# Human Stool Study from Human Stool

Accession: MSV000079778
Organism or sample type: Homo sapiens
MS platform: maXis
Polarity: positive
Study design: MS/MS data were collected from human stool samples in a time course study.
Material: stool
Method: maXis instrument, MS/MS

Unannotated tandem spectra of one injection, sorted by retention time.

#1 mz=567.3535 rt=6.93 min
mass/charge & Abundance \\
126.089 & 7 \\
180.102 & 100 \\
181.107 & 19 \\
199.147 & 9 \\
245.167 & 7 \\
257.163 & 11 \\
305.183 & 13 \\
345.181 & 7 \\
450.290 & 7 \\
565.341 & 7 \\

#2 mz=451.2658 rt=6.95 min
mass/charge & Abundance \\
110.071 & 12 \\
133.106 & 17 \\
145.101 & 12 \\
243.064 & 13 \\
309.254 & 12 \\
323.221 & 13 \\
332.220 & 13 \\
341.241 & 12 \\
349.232 & 14 \\
451.267 & 100 \\

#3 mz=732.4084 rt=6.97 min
mass/charge & Abundance \\
189.927 & 13 \\
279.134 & 100 \\
280.142 & 28 \\
315.176 & 13 \\
373.113 & 14 \\
474.823 & 15 \\
488.343 & 25 \\
511.678 & 13 \\
599.643 & 13 \\
606.619 & 15 \\

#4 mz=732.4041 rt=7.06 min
mass/charge & Abundance \\
252.144 & 5 \\
279.134 & 100 \\
280.134 & 16 \\
437.196 & 5 \\
488.345 & 11 \\
489.352 & 8 \\
545.352 & 5 \\
581.245 & 6 \\
615.403 & 6 \\
631.863 & 5 \\

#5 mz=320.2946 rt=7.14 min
mass/charge & Abundance \\
105.871 & 4 \\
132.087 & 5 \\
135.085 & 4 \\
163.035 & 4 \\
176.060 & 3 \\
219.149 & 4 \\
228.177 & 5 \\
256.268 & 5 \\
318.304 & 4 \\
320.294 & 100 \\

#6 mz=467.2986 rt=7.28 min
mass/charge & Abundance \\
107.087 & 20 \\
109.100 & 20 \\
203.165 & 16 \\
253.199 & 15 \\
321.136 & 21 \\
337.235 & 16 \\
407.278 & 41 \\
449.136 & 16 \\
465.286 & 17 \\
467.296 & 100 \\

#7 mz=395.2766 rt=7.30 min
mass/charge & Abundance \\
133.113 & 19 \\
145.101 & 15 \\
147.114 & 20 \\
165.103 & 16 \\
220.122 & 16 \\
309.149 & 18 \\
347.183 & 18 \\
377.111 & 16 \\
393.259 & 62 \\
395.276 & 100 \\

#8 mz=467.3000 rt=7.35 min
mass/charge & Abundance \\
173.134 & 15 \\
179.135 & 8 \\
181.128 & 8 \\
196.124 & 9 \\
224.139 & 8 \\
242.161 & 8 \\
331.217 & 9 \\
365.264 & 15 \\
389.264 & 18 \\
467.298 & 100 \\

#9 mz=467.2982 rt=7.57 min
mass/charge & Abundance \\
107.087 & 21 \\
133.103 & 15 \\
135.115 & 15 \\
161.146 & 13 \\
246.199 & 12 \\
253.121 & 13 \\
284.699 & 12 \\
295.159 & 19 \\
365.268 & 22 \\
467.298 & 100 \\

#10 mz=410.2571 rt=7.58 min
mass/charge & Abundance \\
107.083 & 55 \\
135.115 & 73 \\
185.129 & 89 \\
215.182 & 75 \\
294.242 & 70 \\
327.268 & 60 \\
337.245 & 75 \\
355.265 & 100 \\
357.285 & 57 \\
373.274 & 69 \\

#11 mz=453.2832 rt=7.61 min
mass/charge & Abundance \\
135.117 & 24 \\
159.117 & 37 \\
211.152 & 21 \\
295.150 & 30 \\
336.285 & 44 \\
391.242 & 26 \\
413.267 & 100 \\
415.272 & 33 \\
451.264 & 39 \\
453.285 & 52 \\

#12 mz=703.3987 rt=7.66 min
mass/charge & Abundance \\
151.061 & 6 \\
279.134 & 100 \\
280.136 & 21 \\
314.192 & 6 \\
413.283 & 6 \\
430.339 & 26 \\
431.353 & 8 \\
467.114 & 11 \\
700.289 & 6 \\
701.301 & 8 \\
